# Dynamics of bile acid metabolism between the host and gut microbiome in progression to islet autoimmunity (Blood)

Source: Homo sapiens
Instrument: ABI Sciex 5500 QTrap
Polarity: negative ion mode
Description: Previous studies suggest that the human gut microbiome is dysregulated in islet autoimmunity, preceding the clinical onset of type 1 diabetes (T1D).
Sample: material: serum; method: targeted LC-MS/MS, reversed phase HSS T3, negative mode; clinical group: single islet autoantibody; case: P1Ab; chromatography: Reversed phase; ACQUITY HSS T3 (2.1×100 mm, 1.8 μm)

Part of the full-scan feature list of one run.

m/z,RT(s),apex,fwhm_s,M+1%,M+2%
74.007,317,1.7e2,3,-,-
74.004,317,1.6e2,9,-,-
74.008,326,3.7e2,5,-,-
106.900,333,2.1e2,4,-,-
74.008,334,1.8e4,4,-,-
74.009,334,1.7e4,4,-,-
74.007,334,1.7e4,5,-,-
74.005,335,1.7e4,5,-,-
74.006,335,1.6e4,5,-,-
80.003,342,1.4e4,5,-,-
106.900,342,8.7e3,4,-,-
74.009,350,9.0e2,3,-,-
74.007,350,7.3e2,4,-,-
74.008,350,6.5e2,5,-,-
74.006,351,7.4e2,4,-,-
106.907,365,1.0e3,5,-,-
106.900,367,1.4e2,6,-,-
80.004,368,3.7e2,6,-,-
331.200,368,3.9e1,9,-,-
74.010,371,7.1e2,5,-,-
74.011,382,1.5e3,5,-,-
74.010,382,1.3e3,5,-,-
74.009,382,1.3e3,4,-,-
80.004,387,3.7e2,4,-,-
331.200,391,2.9e1,8,-,-
74.010,396,1.0e2,4,-,-
74.011,404,2.7e3,4,-,-
74.012,404,2.6e3,5,-,-
74.010,404,2.6e3,5,-,-
331.200,416,2.9e1,7,-,-
74.012,422,4.9e4,4,-,-
74.011,422,4.9e4,4,-,-
80.005,435,1.3e2,3,-,-
80.005,443,9.7e1,4,-,-
74.002,450,2.7e2,2,-,-
74.012,451,1.1e2,11,-,-
80.005,454,1.1e2,4,-,-
74.003,457,2.6e5,4,-,-
387.201,459,9.9e1,4,-,-
387.201,464,8.5e2,5,-,-
80.005,465,2.3e2,4,-,-
80.005,478,1.8e2,7,-,-
123.100,478,8.9e1,4,-,-
371.200,480,1.9e2,4,-,-
387.200,482,3.3e1,7,-,-
387.201,484,5.7e1,11,-,-
74.003,497,2.4e2,13,-,-
387.201,498,7.1e1,3,-,-
123.100,500,3.2e3,4,-,-
74.004,508,8.1e2,5,-,-
74.003,508,7.9e2,3,-,-
74.004,523,9.0e2,4,-,-
123.100,524,1.4e2,8,-,-
371.200,525,8.7e1,15,-,-
375.300,529,4.1e2,4,-,-
74.005,533,2.0e2,7,-,-
74.004,534,1.8e2,5,-,-
124.002,545,5.7e2,8,-,-
74.004,548,4.0e2,4,-,-
74.005,548,3.6e2,5,-,-
74.005,569,2.7e1,3,-,-
389.200,575,9.7e2,5,-,-
391.304,576,1.0e5,5,-,-
395.300,594,5.7e3,11,-,-
389.200,596,9.0e1,16,-,-
375.301,597,2.4e1,5,-,-
389.200,604,9.0e1,16,-,-
395.300,613,1.5e5,5,-,-
391.304,615,3.1e4,5,-,-
391.300,615,3.0e4,5,-,-
391.305,616,2.9e4,5,-,-
347.100,626,1.6e2,4,-,-
395.300,627,2.7e4,5,-,-
74.002,630,2.5e2,5,-,-
347.100,641,9.6e3,5,-,-
343.200,643,5.2e3,5,-,-
74.002,654,4.2e6,5,-,-
347.100,669,1.1e2,5,-,-
391.307,688,1.2e5,5,-,-
391.306,688,1.2e5,4,-,-
389.300,689,3.6e4,4,-,-
395.301,825,6.1e4,5,-,-
391.301,827,4.2e4,6,-,-
395.301,853,1.3e5,5,-,-
395.302,853,7.6e4,7,-,-
379.300,1040,1.6e5,4,-,-
375.300,1053,7.7e3,22,-,-
